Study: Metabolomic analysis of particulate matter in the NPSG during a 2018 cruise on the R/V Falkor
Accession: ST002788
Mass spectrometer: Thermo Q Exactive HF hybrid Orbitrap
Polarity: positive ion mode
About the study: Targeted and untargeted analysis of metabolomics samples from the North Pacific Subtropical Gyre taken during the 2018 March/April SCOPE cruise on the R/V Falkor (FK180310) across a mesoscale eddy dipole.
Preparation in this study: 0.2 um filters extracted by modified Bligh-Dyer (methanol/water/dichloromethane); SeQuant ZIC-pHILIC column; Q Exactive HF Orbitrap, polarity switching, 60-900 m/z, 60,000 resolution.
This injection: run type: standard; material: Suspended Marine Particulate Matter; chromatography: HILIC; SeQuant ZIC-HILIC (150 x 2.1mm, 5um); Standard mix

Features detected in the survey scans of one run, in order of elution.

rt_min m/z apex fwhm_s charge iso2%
11.18 229.107 4.2e4 13 - -
11.18 123.114 3.2e4 8 - -
11.19 104.163 7.0e4 17 - -
11.19 398.968 6.7e4 181 - -
11.19 152.082 4.8e4 55 - -
11.19 127.112 4.3e4 21 - -
11.19 246.134 3.9e4 5 - -
11.19 130.967 3.5e4 9 - -
11.21 104.051 9.1e4 16 - -
11.21 308.990 8.4e4 219 - -
11.21 500.949 4.2e4 32 - -
11.22 212.053 6.2e4 7 - -
11.22 105.954 5.2e4 20 - -
11.22 168.102 4.4e4 17 - -
11.22 136.076 4.1e4 11 - -
11.22 137.984 3.4e4 6 - -
11.24 253.067 9.3e4 14 - -
11.24 171.076 8.7e4 14 - -
11.24 414.980 8.4e4 54 - -
11.24 134.999 5.8e4 39 - -
11.24 202.180 5.1e4 12 - -
11.24 258.134 4.7e4 35 - -
11.24 143.107 4.5e4 12 - -
11.24 99.532 4.0e4 5 - -
11.24 231.123 3.4e4 5 - -
11.25 104.382 5.3e4 6 - -
11.25 364.197 4.6e4 17 - -
11.25 277.199 4.4e4 13 - -
11.27 144.066 6.8e4 8 - -
11.27 261.133 5.5e4 20 - -
11.27 768.122 4.8e4 18 - -
11.27 209.154 4.7e4 35 - -
11.27 152.047 4.3e4 5 - -
11.27 147.117 4.2e4 28 - -
11.27 222.149 3.9e4 8 - -
11.28 103.051 6.4e4 87 - -
11.28 332.207 5.2e4 39 - -
11.28 130.933 4.9e4 31 - -
11.28 408.223 4.7e4 20 - -
11.28 366.212 4.6e4 6 - -
11.28 502.915 4.6e4 27 - -
11.28 195.088 4.3e4 11 - -
11.28 292.139 4.2e4 7 - -
11.28 148.097 4.1e4 5 - -
11.30 437.997 9.0e4 101 - -
11.30 151.123 4.2e4 23 - -
11.30 647.884 3.9e4 10 - -
11.30 136.087 3.5e4 19 - -
11.31 352.980 9.3e4 274 - -
11.31 309.095 8.1e4 15 - -
11.31 104.382 6.2e4 6 - -
11.31 103.834 5.9e4 13 - -
11.31 122.689 5.8e4 7 - -
11.31 123.394 5.7e4 17 - -
11.31 180.102 5.0e4 34 - -
11.31 352.197 4.7e4 12 - -
11.31 353.982 4.4e4 9 - -
11.31 104.029 4.3e4 10 - -
11.31 306.155 4.2e4 23 - -
11.31 496.918 3.3e4 11 - -
11.32 501.914 9.5e4 45 - -
11.32 233.915 8.4e4 323 - -
11.32 330.061 6.5e4 10 - -
11.32 163.112 5.2e4 11 - -
11.32 165.127 5.1e4 20 - -
11.32 138.066 5.0e4 43 - -
11.32 227.276 4.6e4 5 - -
11.32 302.160 4.5e4 29 - -
11.32 72.045 3.7e4 12 - -
11.34 320.170 5.5e4 23 - -
11.34 147.984 5.5e4 257 - -
11.34 199.133 4.5e4 23 - -
11.34 172.116 4.1e4 19 - -
11.34 114.103 3.9e4 14 - -
11.34 251.164 3.6e4 13 - -
11.36 207.073 4.5e4 24 - -
11.37 252.083 5.4e4 7 - -
11.37 231.123 4.7e4 13 - -
11.37 96.081 4.4e4 13 - -
11.37 101.108 4.0e4 12 - -
11.39 272.970 9.5e4 12 - -
11.39 105.070 9.0e4 440 - -
11.39 130.098 7.8e4 63 - -
11.39 114.055 7.2e4 19 - -
11.39 132.066 6.2e4 11 - -
11.39 195.974 5.8e4 30 - -
11.39 156.991 5.3e4 25 - -
11.39 98.069 5.2e4 10 - -
11.39 167.093 4.9e4 11 - -
11.40 284.988 7.5e4 233 - -
11.40 211.056 6.8e4 14 - -
11.40 218.003 5.3e4 80 - -
11.40 199.181 5.2e4 22 - -
11.40 284.295 5.1e4 52 - -
11.40 213.160 5.0e4 55 - -
11.40 160.097 5.0e4 38 - -
11.40 177.091 4.6e4 6 - -
11.40 290.269 4.3e4 19 - -
11.40 217.006 4.2e4 6 - -
11.42 397.972 7.0e4 86 - -
